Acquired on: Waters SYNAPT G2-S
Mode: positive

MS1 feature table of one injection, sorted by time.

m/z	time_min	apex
822.8919	6.66	9.4e3
849.2286	6.66	9.3e3
799.6720	6.66	7.7e3
822.5805	6.66	7.4e3
849.4221	6.66	7.4e3
798.9533	6.66	7.3e3
824.6408	6.66	7.0e3
847.2518	6.66	6.7e3
847.3733	6.66	6.1e3
800.1196	6.66	6.0e3
799.3226	6.66	5.7e3
839.1296	6.66	5.4e3
846.7988	6.66	5.0e3
848.0120	6.72	2.6e4
847.8740	6.72	1.5e4
799.5804	6.72	1.3e4
822.9518	6.72	1.2e4
848.4643	6.72	1.2e4
848.3400	6.72	8.3e3
842.1051	6.72	7.2e3
824.1612	6.72	6.8e3
847.4559	6.72	6.6e3
847.4910	6.72	6.2e3
848.4147	6.72	5.8e3
822.1438	6.72	5.7e3
849.3655	6.72	4.7e3
844.1509	6.79	9.7e3
843.7200	6.79	8.0e3
843.9325	6.79	7.7e3
812.0735	6.79	7.2e3
824.7648	6.79	6.8e3
846.8634	6.79	6.2e3
844.5179	6.79	5.7e3
261.1090	7.16	1.5e4
484.2900	7.36	1.2e4
440.2639	7.36	1.1e4
418.2512	7.36	9.5e3
396.2383	7.36	7.7e3
462.7785	7.36	6.3e3
288.2889	7.42	2.9e5
462.2648	7.42	1.7e4
480.2746	7.42	6.6e3
538.2771	7.42	5.7e3
557.3370	7.50	2.0e4
579.3475	7.50	1.7e4
601.3620	7.50	1.3e4
608.3698	7.64	2.0e4
630.3823	7.64	1.5e4
652.3962	7.64	1.1e4
616.1731	7.77	3.6e4
469.2848	7.85	1.8e4
513.3096	7.85	1.3e4
425.2592	7.91	1.8e4
652.3946	7.91	1.3e4
630.8844	7.91	1.2e4
609.3724	7.91	8.0e3
542.3313	7.99	4.3e4
564.3432	7.99	3.4e4
586.3576	7.99	2.6e4
520.6392	7.99	1.0e4
505.9645	7.99	1.0e4
561.8657	7.99	8.1e3
747.4563	7.99	7.8e3
583.8797	7.99	5.3e3
726.4525	7.99	4.4e3
548.3346	7.99	4.4e3
553.3503	7.99	4.2e3
476.2926	8.05	5.8e4
637.3906	8.05	5.8e4
520.3184	8.05	5.2e4
498.3056	8.05	5.1e4
454.2798	8.05	4.8e4
659.4038	8.05	4.3e4
681.9184	8.05	2.1e4
703.4298	8.05	1.7e4
461.9413	8.05	1.5e4
476.6165	8.05	1.4e4
634.9123	8.05	1.3e4
656.9257	8.05	1.0e4
569.6730	8.05	9.6e3
584.0149	8.05	9.1e3
432.5908	8.05	8.1e3
678.9381	8.05	7.7e3
598.6897	8.05	6.0e3
670.4249	8.05	4.8e3
100.9567	8.05	4.5e3
571.3518	8.14	1.1e5
593.3630	8.14	9.4e4
615.3777	8.14	6.4e4
432.2668	8.14	3.8e4
510.6370	8.14	2.4e4
754.4634	8.14	2.2e4
590.8865	8.14	2.0e4
525.3134	8.14	2.0e4
612.9001	8.14	1.5e4
539.9871	8.14	1.4e4
623.3645	8.14	1.3e4
554.6621	8.14	1.2e4
582.3703	8.14	1.1e4
604.3870	8.14	8.5e3
